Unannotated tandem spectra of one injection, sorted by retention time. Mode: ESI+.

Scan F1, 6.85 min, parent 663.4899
609.396	6
608.399	7
607.393	29
553.349	5
552.553	2
552.330	29
551.329	76
497.275	6
496.270	26
495.269	100
441.214	3
440.209	14
439.203	56
384.148	5
383.143	35
363.179	3
337.834	3
328.088	5
327.084	11
307.120	4
251.048	6

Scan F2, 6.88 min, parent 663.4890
608.395	7
607.394	22
553.341	4
552.332	21
551.329	63
497.271	6
496.268	28
495.266	100
441.210	4
440.205	14
439.203	58
384.145	6
383.141	33
327.077	10
307.109	3
251.051	3

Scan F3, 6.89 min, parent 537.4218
535.336	100
369.229	100
313.273	92

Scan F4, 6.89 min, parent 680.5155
664.475	8
663.451	34
616.333	4
609.642	3
609.405	3
608.399	13
607.389	73
582.397	5
553.338	10
552.333	24
551.326	73
497.275	4
496.266	35
495.266	100
471.030	8
447.928	3
440.208	15
439.201	45
386.883	4
383.139	24
364.175	4
363.175	3
328.079	6
327.077	5
143.071	6

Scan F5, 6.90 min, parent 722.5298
686.437	17
685.435	100
664.466	5
663.458	26
654.014	2
609.386	2
608.395	15
607.396	33
553.337	2
552.331	10
551.331	32
496.263	16
495.267	35
440.217	3
439.204	13
383.141	15

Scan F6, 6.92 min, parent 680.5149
665.468	3
664.458	22
663.455	18
627.236	6
608.400	16
607.392	100
576.812	7
570.400	3
554.333	4
553.339	6
552.331	17
551.322	62
497.280	9
496.274	32
496.010	3
495.263	100
440.210	15
439.200	60
429.228	4
384.142	5
383.149	6
366.925	3
363.174	5
327.086	8
307.121	7
153.122	6
147.125	4

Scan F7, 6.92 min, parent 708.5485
666.633	5
664.451	15
663.445	25
609.385	10
608.541	5
608.395	10
607.398	48
553.304	4
552.332	40
551.318	42
496.267	24
495.461	9
495.267	100
440.192	9
439.213	28
385.167	5
384.137	6
383.138	10
327.095	7
307.105	4
220.167	6

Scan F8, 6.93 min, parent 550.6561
548.929	23
548.609	12
470.380	19
409.133	16
300.345	27
299.352	20
298.352	100
220.176	26
115.054	24

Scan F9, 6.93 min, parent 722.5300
687.422	3
686.443	18
685.438	100
683.252	5
664.447	3
663.462	6
609.415	3
608.401	12
607.395	31
607.221	3
593.742	3
578.527	4
553.358	2
552.333	12
551.329	30
550.708	3
497.281	6
496.278	4
495.263	51
494.868	3
441.209	5
440.203	4
439.205	25
384.146	3
383.141	5
363.187	4
307.115	2
147.117	2

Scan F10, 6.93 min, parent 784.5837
685.434	6
664.504	6
663.449	11
608.384	5
607.393	4
552.333	6
551.336	6
506.305	6
505.287	7
496.279	4
495.275	11
439.198	6
124.089	25
123.094	15
122.100	100

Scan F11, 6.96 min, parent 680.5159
665.415	6
664.480	7
664.173	6
663.462	24
662.867	5
643.295	5
610.397	6
609.394	10
608.997	5
608.398	29
607.395	80
553.330	10
552.331	27
551.336	51
530.803	7
497.267	7
496.272	35
495.270	100
440.209	19
439.202	59
383.144	26
376.869	7
351.261	7
335.167	7
327.072	10
307.099	5
286.179	7
163.164	5

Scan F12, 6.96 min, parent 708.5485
705.514	8
687.471	9
669.442	5
664.457	16
663.460	32
608.387	24
607.395	74
557.549	6
553.335	8
552.338	14
551.326	46
504.771	9
496.269	14
495.268	100
440.214	11
439.203	31
383.139	11
368.367	9
326.312	6
299.121	6
199.132	7

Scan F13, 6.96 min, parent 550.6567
548.593	11
547.407	19
422.690	15
363.259	9
298.352	100
297.337	8
296.323	11
85.101	12

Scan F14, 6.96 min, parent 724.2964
686.435	32
685.433	100
685.230	6
684.230	4
683.227	11
608.387	3
607.383	7
551.324	4
495.266	7
439.198	4

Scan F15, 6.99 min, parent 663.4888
609.397	3
608.396	8
607.391	26
553.333	5
552.329	24
551.330	56
497.271	3
496.268	23
495.266	100
441.214	2
440.206	15
439.201	47
384.144	7
383.141	19
327.083	7
307.111	3
251.046	6

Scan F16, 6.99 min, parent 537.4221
496.308	56
495.298	100
370.205	26
286.172	47

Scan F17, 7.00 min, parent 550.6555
521.127	19
298.347	100
296.360	15
294.706	21
288.091	18
286.179	19
184.075	18

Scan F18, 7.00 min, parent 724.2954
687.445	2
686.440	28
685.437	100
685.241	3
684.245	6
683.234	15
663.450	3
607.395	10
552.325	2
551.334	8
496.287	2
495.263	8
439.206	6

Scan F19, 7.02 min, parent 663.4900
608.394	12
607.389	36
553.338	3
552.329	22
551.329	69
497.271	3
496.269	33
495.266	100
441.210	4
440.202	17
439.203	66
384.146	6
383.141	27
363.173	3
327.079	11
307.106	2
251.054	3
147.118	4

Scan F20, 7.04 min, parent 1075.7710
889.036	5
764.432	4
700.805	3
688.452	2
687.440	8
686.439	28
685.433	74
664.450	3
663.465	5
496.272	4
417.309	2
417.205	4
416.169	3
415.277	4
414.410	7
414.269	25
413.268	100
412.362	3
411.353	5
411.199	2
410.387	6
409.353	6
368.367	2
350.163	4
308.295	3
303.147	4
301.133	5
187.140	2

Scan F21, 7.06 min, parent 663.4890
615.210	2
608.392	8
607.391	41
602.972	2
553.337	4
552.332	33
551.328	76
497.271	8
496.267	33
495.265	100
441.207	4
440.204	13
439.203	57
384.140	11
383.141	38
363.176	5
328.071	3
327.079	7
307.114	3
251.051	4
147.143	2

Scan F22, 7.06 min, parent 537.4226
535.276	45
495.293	52
402.316	36
369.212	79
347.175	43
286.186	100
258.144	43
95.085	45

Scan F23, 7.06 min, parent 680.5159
664.451	9
663.444	28
637.349	9
609.394	6
608.395	21
607.386	49
552.336	25
551.327	73
497.262	10
496.264	29
495.269	100
492.163	5
477.345	7
469.509	5
441.200	7
440.207	9
439.201	53
383.141	30
340.347	6
339.344	30
338.351	7
322.309	5
321.320	10
286.189	5
282.278	6
237.224	6
227.230	5
214.211	5

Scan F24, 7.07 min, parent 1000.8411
685.735	2
665.463	8
664.456	43
663.456	100
609.399	6
608.392	35
607.391	83
553.333	6
552.332	29
551.325	86
497.268	5
496.271	24
495.265	85
440.208	7
439.205	20
383.141	3
340.222	3
339.337	2
338.345	3

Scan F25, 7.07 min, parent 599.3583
578.420	26
527.343	29
506.287	35
468.129	42
466.228	24
387.272	25
371.223	23
322.100	30
291.269	31
289.195	31
286.189	24
276.059	36
260.157	100
245.113	45
225.112	23
174.054	29
107.049	39

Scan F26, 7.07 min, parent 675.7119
537.375	5
494.527	4
339.345	28
338.345	100
322.325	5
321.315	24
304.309	12
303.307	26
302.171	5
296.327	6
282.283	5
280.268	4
269.271	7
268.261	10
261.257	5
255.253	8
254.250	19
240.232	4
198.188	6
163.153	4
156.142	4
149.136	7
135.114	4
121.105	7
114.094	9
97.105	7
95.085	8
79.062	6

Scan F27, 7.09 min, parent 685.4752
682.916	37
682.121	30
662.862	30
638.266	33
609.395	35
608.382	32
595.451	51
591.228	63
553.340	67
552.321	62
515.510	44
499.287	37
496.272	75
441.212	60
440.227	40
439.202	100
385.154	37
384.142	38
298.283	32
288.198	35
282.160	32

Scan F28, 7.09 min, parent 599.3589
597.422	57
589.571	73
584.336	52
571.435	41
551.725	66
506.321	29
505.301	50
493.691	71
478.445	48
466.200	52
439.216	39
411.173	54
340.215	66
311.133	54
286.186	100
263.176	34
260.166	55
198.099	48
175.064	41
173.096	36

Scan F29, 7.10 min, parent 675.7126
673.174	4
340.349	7
339.348	21
338.344	100
322.324	11
321.319	38
303.304	20
296.298	6
282.277	7
265.259	4
254.243	5
223.220	5
212.203	5
199.186	6
198.191	6
184.169	5
181.165	11
167.136	6
163.147	4
156.142	6
149.126	4
135.124	6
129.076	4
126.102	4
125.095	5
111.119	10
109.103	5
95.085	8

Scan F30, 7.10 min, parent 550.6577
548.595	26
548.481	29
548.332	13
547.797	11
536.368	12
512.297	12
511.300	23
509.436	18
509.333	34
507.303	16
481.265	15
468.901	12
347.116	18
299.358	12
298.347	100
296.327	16
161.127	18
114.099	17
95.091	21

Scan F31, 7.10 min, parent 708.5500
705.503	6
692.745	6
669.244	6
664.471	7
663.454	32
656.053	9
609.399	11
608.387	16
607.388	60
556.511	10
552.335	15
551.327	100
520.486	8
496.263	23
496.017	7
495.267	93
440.218	20
439.208	37
419.238	6
383.143	17
376.349	7
371.335	11
370.327	7
363.162	7
327.083	8
251.056	7
130.161	12
128.158	7

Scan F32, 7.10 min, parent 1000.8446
783.635	4
665.465	11
664.464	34
663.458	100
651.978	2
631.312	3
609.407	9
608.395	38
607.392	95
601.337	2
553.332	4
552.334	24
551.330	55
497.272	4
496.270	42
495.266	88
485.380	2
440.201	5
439.206	16
363.174	2
342.249	2
341.289	2
340.403	4
340.233	4
338.161	2
335.194	3
197.185	2
167.994	3

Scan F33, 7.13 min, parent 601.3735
599.595	6
599.323	100
598.344	4
588.271	6
581.427	6
575.433	7
564.387	7
525.382	8
498.332	6
497.252	8
489.310	6
443.218	7
433.357	10
387.170	8
310.279	10
286.189	7
270.191	7
269.176	6
262.102	6
260.164	7
253.171	10
213.121	7

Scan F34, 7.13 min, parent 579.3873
577.315	15
576.473	6
521.266	6
518.350	9
508.305	7
506.289	15
505.284	84
466.208	10
465.220	16
463.300	6
451.223	17
450.228	35
449.224	100
431.263	6
410.448	6
409.152	17
394.162	10
393.162	60
372.181	6
344.070	6
337.094	24
322.248	7
298.360	6
285.704	7
242.962	11
240.961	11
239.083	6
212.099	7

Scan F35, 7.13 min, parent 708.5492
706.467	9
705.510	9
664.459	17
663.446	57
610.412	9
609.389	11
608.398	36
607.391	100
553.335	33
552.329	9
551.325	55
539.357	12
522.879	10
519.729	14
497.275	9
496.407	8
496.270	48
495.263	100
471.859	10
439.199	39
383.139	16
363.161	10
355.273	9
326.276	10
301.074	8
290.105	9
147.117	17
130.164	9

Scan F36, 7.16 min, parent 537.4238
535.336	100
534.488	22
534.385	27
523.368	18
520.470	22
387.396	26
376.200	23
369.227	27
333.139	23
286.189	22
282.277	23
279.148	18

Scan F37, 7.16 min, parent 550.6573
548.597	19
535.319	8
510.284	9
509.318	14
487.310	7
461.367	13
441.301	8
401.970	12
399.316	10
391.206	8
299.359	12
298.349	100
297.344	12
296.335	10
271.208	6
269.123	10
254.257	13
244.135	6
229.155	8
203.190	10
144.071	14
71.085	13

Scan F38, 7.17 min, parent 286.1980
284.337	8
270.191	18
254.165	11
212.108	8
202.094	8
200.068	30
198.089	10
188.072	36
186.059	100
181.094	8
176.073	6
175.064	69
174.062	14
158.091	11
147.067	21
146.062	36
132.083	9

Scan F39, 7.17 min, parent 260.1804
258.154	10
202.096	11
200.086	15
188.072	19
187.061	15
186.051	12
176.073	9
175.064	100
174.053	15
162.066	16
148.077	12
147.065	19
146.067	13
130.077	9

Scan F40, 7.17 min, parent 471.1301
469.384	100
468.461	10
456.452	7
399.202	7
385.191	7
368.354	7
314.220	6
311.290	10
288.263	6
286.038	8
271.250	9
227.210	10
207.134	7
204.118	9
174.112	9
173.121	8
172.118	50
116.056	25
109.103	10

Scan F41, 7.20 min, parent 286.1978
284.331	8
235.099	5
216.118	6
202.087	12
201.073	8
200.073	9
189.089	10
188.074	18
186.057	78
184.083	6
176.069	12
175.064	100
174.055	7
158.059	6
147.063	8
146.060	17
142.066	6
130.070	6

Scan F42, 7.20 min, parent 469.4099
467.388	30
466.390	24
428.317	20
427.360	24
423.359	18
371.333	17
342.146	18
270.244	25
257.223	34
251.278	28
177.153	21
173.113	25
172.119	100
128.150	48
116.054	17
86.003	20

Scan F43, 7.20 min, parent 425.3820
423.346	100
422.336	67
393.328	80
347.187	77
275.001	97
274.251	100

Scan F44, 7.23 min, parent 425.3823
423.325	100
422.334	5
421.452	2
408.305	6
407.292	13
403.993	6
393.277	5
391.250	5
366.266	4
357.151	5
346.190	3
333.222	3
301.197	3
281.133	4
217.198	5
185.122	3
139.097	4
125.095	3
107.082	4

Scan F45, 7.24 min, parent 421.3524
419.322	19
408.289	13
407.304	100
393.268	16
391.265	21
321.149	18
287.290	15
231.206	14
227.182	17
214.127	16
174.138	24
172.125	15
149.025	34
137.142	25
81.075	16

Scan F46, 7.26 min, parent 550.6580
548.609	12
548.496	7
512.173	6
499.515	10
452.499	7
419.277	9
397.384	11
395.404	7
394.327	7
363.198	9
319.223	10
300.367	8
299.347	20
298.347	100
296.338	21
292.259	7
288.198	9
280.268	9
215.126	7
130.164	7
85.101	10
71.091	14

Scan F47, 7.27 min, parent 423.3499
421.336	34
420.348	15
411.664	22
408.283	51
407.291	100
404.800	15
393.280	32
392.254	13
391.265	33
365.254	37
352.253	11
349.268	15
347.175	15
335.214	16
334.887	15
289.000	28
281.155	12
254.125	14
253.120	17
210.071	12
150.022	13
138.098	14

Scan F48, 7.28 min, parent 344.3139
342.240	43
341.405	15
341.247	17
329.270	93
328.269	100
314.248	32
301.235	17
288.209	15
272.207	25
264.159	22
230.161	18
229.243	17
174.071	20
146.067	16
105.067	29

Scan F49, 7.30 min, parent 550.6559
548.610	7
548.349	11
548.222	9
536.442	14
528.456	17
506.333	12
399.241	13
396.850	13
369.959	18
299.355	20
298.687	11
298.347	100
296.325	13
130.164	12
107.095	9

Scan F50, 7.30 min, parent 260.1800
258.165	38
189.063	36
188.074	88
186.060	36
176.061	29
175.060	76
147.074	100
146.062	95
128.049	46

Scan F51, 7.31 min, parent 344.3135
342.249	30
329.277	100
328.260	89
214.127	43
202.120	46
176.078	32

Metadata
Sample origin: Pseudomonas aeruginosa
Acquired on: microTOF LC
Preparation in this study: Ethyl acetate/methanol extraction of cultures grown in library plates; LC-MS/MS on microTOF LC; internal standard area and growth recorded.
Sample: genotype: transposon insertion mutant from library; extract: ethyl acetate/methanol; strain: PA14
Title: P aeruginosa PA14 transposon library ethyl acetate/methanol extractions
